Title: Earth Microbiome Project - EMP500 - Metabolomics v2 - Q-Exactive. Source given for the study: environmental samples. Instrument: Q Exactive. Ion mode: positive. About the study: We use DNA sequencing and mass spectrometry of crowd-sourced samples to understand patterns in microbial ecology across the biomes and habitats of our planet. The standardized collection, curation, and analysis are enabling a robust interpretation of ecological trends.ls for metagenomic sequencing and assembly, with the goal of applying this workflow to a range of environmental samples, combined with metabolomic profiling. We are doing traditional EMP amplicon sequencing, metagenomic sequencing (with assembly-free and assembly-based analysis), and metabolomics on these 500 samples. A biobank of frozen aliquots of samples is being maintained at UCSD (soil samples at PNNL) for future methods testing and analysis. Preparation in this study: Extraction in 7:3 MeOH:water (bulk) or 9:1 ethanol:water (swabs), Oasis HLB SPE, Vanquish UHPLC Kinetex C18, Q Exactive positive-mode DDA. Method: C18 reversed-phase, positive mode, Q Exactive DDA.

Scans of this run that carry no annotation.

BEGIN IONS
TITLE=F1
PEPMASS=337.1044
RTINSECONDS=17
80.9479 999
337.1036 318
164.9202 122
90.9764 88
82.9450 84
278.8935 45
END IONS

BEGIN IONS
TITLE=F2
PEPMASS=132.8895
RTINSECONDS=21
104.9076 999
118.9912 939
59.9546 676
91.9034 676
101.0251 656
105.0032 351
58.9538 203
119.0357 198
119.0188 197
109.9907 159
119.8948 158
90.9031 148
123.0138 139
128.0016 121
118.9669 105
93.9838 96
117.9906 84
70.8872 80
57.9917 64
END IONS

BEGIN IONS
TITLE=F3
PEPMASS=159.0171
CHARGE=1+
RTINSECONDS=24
117.9904 999
136.0010 914
58.9538 116
159.0138 98
99.9797 86
76.9283 52
116.9663 44
130.9818 43
END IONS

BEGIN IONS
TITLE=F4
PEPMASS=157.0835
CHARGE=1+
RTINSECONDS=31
157.0835 999
115.9640 233
133.9745 110
74.9377 89
56.9652 58
74.0017 23
54.0425 21
END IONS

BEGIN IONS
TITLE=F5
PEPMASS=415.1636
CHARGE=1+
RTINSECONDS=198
245.0694 999
263.0802 545
415.1639 362
227.0587 306
END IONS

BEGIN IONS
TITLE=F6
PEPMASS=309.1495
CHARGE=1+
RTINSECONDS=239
309.1495 999
245.0699 590
263.0808 453
189.0069 278
170.9965 96
291.1958 69
307.3648 65
207.0172 65
165.1271 49
117.0242 43
80.9696 42
53.9396 36
END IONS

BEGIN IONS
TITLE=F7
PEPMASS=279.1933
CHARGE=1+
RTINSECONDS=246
279.1927 999
80.9480 287
149.0233 118
207.9877 57
131.1262 47
END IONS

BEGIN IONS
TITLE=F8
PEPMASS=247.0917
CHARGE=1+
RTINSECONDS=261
124.0869 999
247.0916 830
END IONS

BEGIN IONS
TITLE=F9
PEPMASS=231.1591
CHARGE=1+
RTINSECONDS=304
213.0432 999
84.9599 578
213.2403 373
221.9363 365
70.9870 318
62.0604 315
57.0704 313
70.9728 291
END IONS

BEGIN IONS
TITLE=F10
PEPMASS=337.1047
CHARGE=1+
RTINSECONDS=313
337.1042 999
64.9778 110
280.9312 51
END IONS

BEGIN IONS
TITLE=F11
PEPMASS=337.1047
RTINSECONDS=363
337.1043 999
64.9780 124
END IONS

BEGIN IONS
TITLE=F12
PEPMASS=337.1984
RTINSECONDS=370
337.1983 999
64.9777 226
200.9516 88
119.0532 67
123.1168 59
280.2764 58
END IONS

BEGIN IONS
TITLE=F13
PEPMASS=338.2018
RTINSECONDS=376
338.2018 999
268.1609 106
250.0506 51
140.0247 50
99.9286 45
END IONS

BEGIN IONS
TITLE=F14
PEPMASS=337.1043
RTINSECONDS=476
337.1042 999
64.9777 899
200.9526 82
149.8493 71
318.2507 64
90.0523 55
53.9119 47
END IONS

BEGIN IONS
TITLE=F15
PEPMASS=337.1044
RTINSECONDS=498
337.1043 999
64.9777 762
200.9524 137
242.8786 56
175.0849 54
93.0025 50
132.9332 50
END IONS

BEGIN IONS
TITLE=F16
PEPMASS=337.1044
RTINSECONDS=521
64.9777 999
337.1042 798
200.9517 159
295.1916 53
269.8624 49
235.2250 45
180.8417 43
END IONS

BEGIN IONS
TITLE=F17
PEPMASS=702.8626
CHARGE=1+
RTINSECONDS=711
226.9514 999
158.9641 493
90.9766 465
362.9265 156
294.9373 51
END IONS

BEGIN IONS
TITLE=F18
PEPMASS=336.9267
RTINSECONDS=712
64.9778 999
200.9520 131
END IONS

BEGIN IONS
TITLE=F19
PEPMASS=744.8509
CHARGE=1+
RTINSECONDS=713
200.9521 999
64.9777 609
336.9262 260
414.8679 60
95.0236 58
67.0955 43
END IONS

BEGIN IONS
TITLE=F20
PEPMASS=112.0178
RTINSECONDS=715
89.0019 999
98.0072 579
70.9420 102
88.9522 76
88.0042 50
END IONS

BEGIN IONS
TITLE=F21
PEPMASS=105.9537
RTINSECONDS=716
97.0076 999
64.9276 633
78.9972 160
99.0032 94
60.9869 63
END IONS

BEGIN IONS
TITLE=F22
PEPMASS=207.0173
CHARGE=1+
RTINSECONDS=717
115.9640 999
133.9745 464
184.0014 144
165.9909 79
116.9718 61
156.9906 48
END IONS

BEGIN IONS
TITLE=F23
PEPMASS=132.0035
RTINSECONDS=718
88.0042 999
97.0095 479
89.0019 386
115.9640 200
72.9373 175
98.0072 173
122.0191 165
90.9032 144
62.9294 141
90.9476 122
113.9636 117
121.9660 117
99.0032 90
117.9595 68
116.9720 49
100.0137 44
END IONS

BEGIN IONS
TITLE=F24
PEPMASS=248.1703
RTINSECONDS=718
124.0869 999
125.0905 769
209.8838 157
227.8941 130
226.8930 100
224.9268 75
149.0901 49
165.1132 46
208.8838 46
222.7621 41
END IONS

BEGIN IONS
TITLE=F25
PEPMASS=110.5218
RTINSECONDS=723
87.0041 999
77.9989 172
88.0041 150
97.0095 60
96.0092 60
72.9373 42
90.9476 41
END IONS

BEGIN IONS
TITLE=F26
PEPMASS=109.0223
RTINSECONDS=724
67.9352 999
86.0064 950
77.0012 110
95.0116 94
85.9455 59
72.9374 45
90.9476 43
103.9558 42
END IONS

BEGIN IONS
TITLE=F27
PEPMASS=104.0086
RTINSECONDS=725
97.0076 999
62.9294 532
78.9972 145
99.0032 75
60.9869 48
END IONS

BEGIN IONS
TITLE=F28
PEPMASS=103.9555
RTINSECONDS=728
97.0076 999
62.9294 317
78.9972 132
99.0032 71
60.9868 56
END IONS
